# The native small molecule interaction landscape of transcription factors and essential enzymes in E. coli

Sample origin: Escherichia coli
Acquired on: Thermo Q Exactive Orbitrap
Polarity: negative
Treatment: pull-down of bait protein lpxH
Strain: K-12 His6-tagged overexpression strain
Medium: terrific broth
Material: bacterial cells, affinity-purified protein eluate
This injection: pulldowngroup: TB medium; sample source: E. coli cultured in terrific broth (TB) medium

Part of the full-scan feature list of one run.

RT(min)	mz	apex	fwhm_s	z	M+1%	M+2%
6.87	418.132	4.0e5	5	1	29	-
6.87	149.008	3.2e5	16	-	-	-
6.89	270.207	2.4e5	6	-	-	-
6.89	412.966	2.3e5	7	-	-	-
6.89	368.976	1.7e5	7	-	-	-
6.89	444.972	1.5e5	6	-	-	-
6.89	475.246	1.3e5	6	-	-	-
6.92	164.894	3.6e5	108	-	-	-
6.92	277.144	1.5e5	7	-	-	-
6.96	160.892	6.2e5	108	-	-	-
6.96	161.912	2.4e5	98	-	-	-
6.98	213.185	4.9e5	9	1	14	-
7.00	121.065	4.7e5	18	1	10	-
7.00	299.259	2.0e5	7	-	-	-
7.02	156.894	5.3e5	110	-	-	-
7.02	494.969	1.7e5	6	-	-	-
7.08	339.290	1.3e5	6	-	-	-
7.10	162.892	9.2e5	108	-	-	-
7.10	161.893	3.6e5	108	-	-	-
7.12	227.201	1.0e7	6	1	15	-
7.12	159.893	5.8e5	107	-	-	-
7.14	341.280	1.9e5	6	-	-	-
7.16	134.893	2.1e6	109	-	-	-
7.16	184.983	1.5e6	6	-	-	-
7.16	136.890	6.5e5	109	-	-	-
7.16	346.238	6.4e5	5	-	-	-
7.16	123.901	4.1e5	104	-	-	-
7.16	135.893	2.3e5	111	-	-	-
7.18	226.181	3.4e5	10	-	-	-
7.20	361.205	3.7e5	4	-	-	-
7.20	120.995	2.2e5	4	-	-	-
7.20	365.233	1.6e5	6	-	-	-
7.20	125.899	1.5e5	32	-	-	-
7.24	265.147	1.2e8	6	1	13	4
7.24	239.059	5.1e6	7	1	2	9
7.24	223.028	3.1e6	7	1	3	9
7.24	297.152	2.9e6	7	1	18	2
7.24	648.418	1.9e6	4	1	32	-
7.24	365.072	1.6e6	6	1	20	5
7.24	240.058	6.3e5	7	1	8	-
7.24	224.027	4.1e5	7	-	-	-
7.24	553.284	3.0e5	5	-	-	-
7.24	253.217	2.2e5	7	-	-	-
7.24	408.205	2.2e5	6	-	-	-
7.24	305.140	1.3e5	6	-	-	-
7.26	212.074	3.9e5	442	-	-	-
7.26	594.962	2.9e5	5	-	-	-
7.26	165.073	2.1e5	28	-	-	-
7.26	671.440	1.8e5	8	1	61	-
7.26	452.232	1.5e5	5	-	-	-
7.26	445.258	1.3e5	7	-	-	-
7.28	241.217	3.2e6	7	1	14	-
7.28	409.259	2.3e5	6	-	-	-
7.30	178.843	2.5e5	25	-	-	-
7.30	439.112	1.8e5	8	-	-	-
7.32	321.174	1.6e6	5	1	17	7
7.32	265.108	1.6e6	5	-	-	-
7.32	194.905	1.1e6	16	-	-	-
7.32	145.049	5.0e5	6	-	-	-
7.32	385.165	4.8e5	5	1	26	-
7.32	431.170	3.7e5	5	-	-	-
7.32	228.965	2.7e5	29	-	-	-
7.32	119.049	2.4e5	5	-	-	-
7.32	180.841	2.3e5	48	-	-	-
7.32	195.905	1.9e5	16	-	-	-
7.32	453.285	1.6e5	5	-	-	-
7.32	397.332	1.4e5	7	-	-	-
7.34	497.311	1.8e5	6	-	-	-
7.36	696.409	4.1e5	5	1	44	-
7.36	271.227	2.1e5	7	-	-	-
7.36	279.232	1.7e5	8	-	-	-
7.38	311.168	4.8e6	7	1	19	5
7.38	541.338	1.6e5	5	-	-	-
7.40	279.163	2.9e5	6	-	-	-
7.40	267.232	2.0e5	8	-	-	-
7.40	381.337	1.6e5	7	-	-	-
7.42	309.174	4.8e5	5	-	-	-
7.44	255.232	8.1e7	6	1	18	1
7.44	345.210	4.2e5	5	-	-	-
7.44	105.000	2.9e5	5	-	-	-
7.46	710.425	5.3e6	5	1	40	9
7.46	183.174	5.2e5	6	-	-	-
7.46	526.241	5.0e5	6	-	-	-
7.46	221.103	3.3e5	6	-	-	-
7.46	342.059	1.9e5	4	-	-	-
7.48	299.026	1.7e5	17	-	-	-
7.50	353.200	3.5e5	5	-	-	-
7.50	374.244	3.4e5	5	-	-	-
7.54	325.184	2.6e7	7	1	20	4
7.54	281.248	5.3e6	5	1	19	-
7.54	293.179	2.6e6	6	1	15	-
7.54	196.983	2.4e6	6	1	5	-
7.54	218.985	7.0e5	7	-	-	-
7.54	156.012	5.0e5	6	-	-	-
7.54	425.109	4.2e5	7	1	22	-
7.54	356.000	3.6e5	5	-	-	-
7.54	385.177	3.4e5	4	-	-	-
7.54	402.006	2.0e5	6	-	-	-
7.54	731.477	1.3e5	7	1	47	-
7.54	768.491	1.3e5	5	-	-	-
7.56	183.010	2.1e5	8	-	-	-
7.56	397.225	1.6e5	5	-	-	-
7.58	269.248	2.5e6	8	1	18	-
7.58	788.975	4.3e5	5	-	-	-
7.58	299.259	2.8e5	6	-	-	-
7.60	163.060	6.2e5	17	-	-	-
7.60	279.123	2.9e5	5	-	-	-
7.62	485.278	4.9e5	5	-	-	-
7.62	193.071	2.3e5	7	-	-	-
7.64	529.304	4.8e5	5	1	28	-
7.64	573.331	3.2e5	5	-	-	-
7.66	339.199	6.3e6	8	1	21	5
7.66	617.357	2.5e5	5	-	-	-
7.66	359.262	1.3e5	24	-	-	-
7.68	135.044	2.4e6	6	1	8	-
7.68	347.243	8.5e5	5	1	20	-
7.68	389.254	5.1e5	44	-	-	-
7.68	125.899	1.4e5	11	-	-	-
7.70	307.195	2.3e5	6	-	-	-
7.74	337.205	3.2e6	5	1	19	-
7.74	295.264	3.4e5	5	-	-	-
7.74	413.196	3.1e5	7	1	25	-
7.74	417.249	1.4e5	39	-	-	-
7.76	267.091	3.0e6	6	-	-	-
7.76	251.059	7.9e5	6	-	-	-
7.76	269.087	3.6e5	6	-	-	-
7.76	268.090	3.4e5	6	-	-	-
7.80	473.282	4.2e5	4	-	-	-
7.80	423.384	2.4e5	7	-	-	-
7.82	283.264	5.4e7	5	1	19	2
7.82	381.231	2.1e6	6	1	20	-
7.86	165.040	1.0e6	10	-	-	-
7.86	321.210	9.0e5	5	-	-	-
7.86	239.059	6.1e5	8	-	-	-
7.88	313.078	1.0e6	6	-	-	-
7.88	425.257	9.6e5	5	-	-	-
7.88	314.077	2.0e5	5	-	-	-
7.88	297.047	1.7e5	7	-	-	-
7.88	315.075	1.5e5	5	-	-	-
7.92	469.283	6.0e5	6	-	-	-
7.94	513.309	3.6e5	5	-	-	-
7.96	564.343	3.1e5	5	-	-	-
7.96	163.112	1.7e5	7	-	-	-
8.02	223.028	5.7e5	7	-	-	-
8.02	297.279	2.2e5	6	-	-	-
8.04	365.236	5.2e5	5	-	-	-
8.04	405.250	1.4e5	25	-	-	-
8.10	409.262	2.1e5	7	-	-	-
8.16	235.170	1.3e5	75	-	-	-
8.22	311.295	8.3e5	5	-	-	-
8.22	295.122	5.1e5	5	-	-	-
8.22	207.138	1.3e5	56	-	-	-
8.24	375.275	4.0e5	5	-	-	-
8.24	465.430	2.8e5	8	1	29	-
8.28	385.259	2.3e5	39	1	29	-
8.28	389.218	1.8e5	46	-	-	-
8.32	165.040	2.7e6	6	1	4	7
8.32	194.071	4.0e5	5	-	-	-
8.32	269.087	3.4e5	5	-	-	-
8.32	166.039	2.4e5	6	-	-	-
8.34	193.071	4.0e6	6	1	6	6
8.34	267.091	3.3e6	6	-	-	-
8.34	251.059	9.1e5	6	-	-	-
8.34	149.008	7.2e5	7	-	-	-
8.34	268.090	3.8e5	5	-	-	-
8.34	364.270	3.4e5	18	-	-	-
8.34	513.342	2.0e5	5	-	-	-
8.34	177.040	2.0e5	6	-	-	-
8.34	557.369	1.4e5	5	-	-	-
8.34	469.316	1.4e5	5	-	-	-
8.36	329.288	1.4e7	39	1	21	4
8.36	327.309	1.2e7	26	1	20	3
8.38	1073.653	6.5e5	6	1	67	29
8.38	1117.679	4.7e5	6	1	68	-
8.38	1161.706	3.3e5	6	1	63	-
8.38	1205.732	2.0e5	5	1	86	-
8.40	205.159	5.7e6	5	1	16	-
8.40	897.549	1.3e6	6	1	55	19
8.40	941.575	1.3e6	6	1	58	15
8.40	853.523	1.3e6	6	1	48	16
8.40	985.601	1.1e6	6	1	62	23
8.40	1029.627	8.7e5	6	1	60	21
8.40	809.496	8.3e5	6	1	50	-
8.40	297.047	7.7e5	6	-	-	-
8.40	765.470	4.2e5	5	1	45	-
8.40	721.444	1.7e5	5	-	-	-
8.40	401.327	1.4e5	51	-	-	-
8.43	357.283	3.0e5	29	-	-	-
8.45	955.591	2.1e5	5	-	-	-
8.45	999.617	1.9e5	5	-	-	-
8.45	867.539	1.6e5	6	-	-	-
8.47	911.565	1.9e5	6	-	-	-
8.49	327.272	3.5e5	44	-	-	-
8.49	327.236	1.4e5	39	-	-	-
8.51	387.275	2.0e6	33	1	23	-
8.51	332.271	9.2e5	48	1	11	-
8.51	391.234	4.4e5	51	1	28	-
8.51	345.283	3.1e5	34	-	-	-
8.51	343.267	2.8e5	34	-	-	-
8.51	203.092	1.4e5	112	-	-	-
8.53	615.374	2.0e5	6	-	-	-
8.55	219.175	1.5e6	9	1	16	-
8.55	403.270	8.0e5	42	-	-	-
8.55	329.251	6.5e5	49	-	-	-
8.55	154.946	6.1e5	48	-	-	-
8.55	466.254	2.9e5	41	-	-	-
8.55	419.265	2.6e5	34	-	-	-
8.55	449.221	2.4e5	36	-	-	-
8.55	152.967	2.3e5	347	-	-	-
8.55	132.867	1.8e5	7	-	-	-
8.55	571.348	1.7e5	5	-	-	-
8.55	463.238	1.4e5	51	-	-	-
8.57	389.272	2.1e5	46	-	-	-
8.65	405.286	3.6e7	42	1	27	5
8.65	331.267	4.9e6	48	-	-	-
8.65	407.265	1.6e6	52	1	25	-
8.65	168.998	1.2e6	70	-	-	-
8.65	465.252	1.0e6	43	-	-	-
8.65	150.988	8.1e5	58	-	-	-
8.65	339.326	4.3e5	5	-	-	-
8.65	231.087	3.9e5	116	-	-	-
8.65	169.031	3.8e5	57	-	-	-
8.65	419.301	3.3e5	49	-	-	-
8.65	175.060	2.0e5	109	-	-	-
8.65	404.273	2.0e5	51	-	-	-
8.65	467.231	1.9e5	44	-	-	-
8.65	447.242	1.7e5	65	-	-	-
8.65	641.572	1.7e5	53	-	-	-
8.65	333.264	1.5e5	48	-	-	-
8.65	169.998	1.4e5	43	-	-	-
8.67	387.239	1.6e5	42	-	-	-
8.71	507.478	3.1e5	6	-	-	-
8.71	465.270	3.0e5	48	-	-	-
8.71	437.240	1.9e5	29	-	-	-
8.71	409.245	1.5e5	41	-	-	-
8.75	295.122	2.4e5	8	-	-	-
8.75	321.192	2.2e5	13	-	-	-
8.75	193.071	2.1e5	6	-	-	-
8.76	167.019	8.0e5	71	-	-	-
8.76	367.197	2.5e5	10	-	-	-
8.76	108.995	1.5e5	31	-	-	-
8.78	432.296	3.4e5	37	-	-	-
8.78	481.302	2.8e5	61	-	-	-
8.78	462.295	1.8e5	57	-	-	-
8.78	467.286	1.8e5	43	-	-	-
8.78	155.001	1.3e5	70	-	-	-
8.84	719.486	2.4e6	5	1	45	-
8.84	745.501	7.3e5	5	-	-	-
8.84	385.296	2.2e5	59	-	-	-
8.86	681.296	5.6e5	5	-	-	-
8.88	479.304	2.7e6	71	1	33	-
8.88	403.306	2.0e6	46	1	26	-
8.88	463.273	1.3e6	74	1	32	-
8.88	477.325	8.4e5	44	1	36	-
8.88	483.263	7.0e5	55	1	32	-
8.88	461.294	4.9e5	57	-	-	-
8.88	433.316	3.1e5	39	-	-	-
8.88	443.242	3.0e5	73	-	-	-
8.88	794.571	3.0e5	29	-	-	-
8.88	481.283	2.5e5	39	-	-	-
8.88	540.272	2.3e5	60	-	-	-
8.88	541.250	2.2e5	68	-	-	-
8.88	523.239	2.1e5	43	-	-	-
8.88	688.492	1.9e5	30	-	-	-
8.88	376.260	1.6e5	45	-	-	-
8.88	613.289	1.6e5	49	-	-	-
8.88	503.226	1.5e5	22	-	-	-
8.88	470.260	1.4e5	12	-	-	-
8.88	357.319	1.3e5	38	-	-	-
8.88	199.133	1.3e5	76	-	-	-
8.90	226.986	2.8e5	130	-	-	-
8.96	717.569	1.6e5	86	1	65	-
8.98	733.502	1.8e6	5	1	40	-
8.98	453.270	9.0e5	61	-	-	-
8.98	555.302	2.6e5	71	-	-	-
8.98	433.245	1.9e5	49	-	-	-
8.98	302.985	1.6e5	82	-	-	-
8.98	301.165	1.6e5	67	-	-	-
8.98	715.591	1.5e5	39	-	-	-
8.98	172.060	1.3e5	85	-	-	-
9.02	375.257	5.9e5	46	-	-	-
9.02	449.295	3.5e5	89	-	-	-
9.02	445.241	1.3e5	86	-	-	-
9.03	391.288	4.9e5	75	1	25	-
9.03	793.568	4.5e5	36	-	-	-
9.03	463.291	2.0e5	68	-	-	-
9.03	265.032	1.8e5	30	-	-	-
9.05	377.272	6.4e6	62	-	-	-
9.05	140.985	9.2e5	36	-	-	-
9.07	747.518	1.7e6	5	1	51	-
9.07	721.502	5.7e5	5	-	-	-
9.07	773.533	4.2e5	5	-	-	-
9.07	379.279	2.0e5	45	-	-	-
9.11	250.144	2.5e5	6	-	-	-
9.17	127.002	1.3e5	10	-	-	-
9.27	501.229	2.9e5	59	-	-	-
9.27	512.259	2.6e5	57	-	-	-
9.27	436.263	1.9e5	56	-	-	-
9.27	470.260	1.3e5	30	-	-	-
9.31	454.272	2.5e5	54	-	-	-
9.32	378.276	1.6e6	60	-	-	-
9.32	511.257	7.9e5	56	-	-	-
9.32	435.260	7.2e5	46	-	-	-
9.32	166.039	3.1e5	17	-	-	-
9.32	367.243	2.4e5	71	-	-	-
9.32	379.268	2.2e5	59	-	-	-
9.32	241.056	2.2e5	16	-	-	-
9.32	265.264	2.1e5	47	-	-	-
9.32	941.204	1.9e5	20	-	-	-
9.32	528.248	1.8e5	18	-	-	-
9.32	451.550	1.6e5	35	-	-	-
9.32	373.150	1.4e5	14	-	-	-
9.32	821.457	1.4e5	12	-	-	-
9.32	969.223	1.3e5	12	-	-	-
9.32	244.119	1.3e5	30	-	-	-
9.34	314.077	3.8e5	20	-	-	-
9.34	648.418	1.8e5	38	-	-	-
9.36	196.024	1.3e5	14	-	-	-
9.42	165.040	2.5e6	21	-	-	-
9.42	313.078	1.8e6	21	-	-	-
9.42	239.059	1.6e6	22	-	-	-
9.42	951.233	7.5e5	17	1	88	71
9.42	149.008	6.4e5	22	-	-	-
9.42	297.047	3.5e5	23	-	-	-
9.42	1173.760	3.4e5	14	1	71	-
9.42	943.203	1.9e5	19	1	80	-
9.42	224.027	1.8e5	23	-	-	-
9.42	942.205	1.6e5	14	-	-	-
9.42	265.030	1.6e5	13	-	-	-
9.42	968.223	1.5e5	13	-	-	-
9.42	225.024	1.4e5	15	-	-	-
9.42	439.247	1.4e5	22	-	-	-
9.44	223.028	1.3e6	23	-	-	-
9.44	315.075	2.5e5	16	-	-	-
9.44	240.058	2.2e5	21	-	-	-
9.44	167.037	1.6e5	15	-	-	-
9.48	825.107	4.4e5	5	-	-	-
9.57	1175.776	4.8e6	14	1	85	36
9.57	1441.929	2.6e5	15	1	106	47
9.57	265.035	2.1e5	57	-	-	-
9.57	451.038	1.9e5	40	-	-	-
9.57	1221.780	1.7e5	10	1	88	-
9.57	545.280	1.5e5	7	-	-	-
9.57	619.299	1.4e5	38	-	-	-
9.59	1211.752	8.0e5	15	1	75	63
9.59	1238.771	3.8e5	16	1	79	37
9.65	724.330	1.5e5	35	-	-	-
9.71	265.265	1.6e5	9	-	-	-
9.71	451.552	1.3e5	9	-	-	-
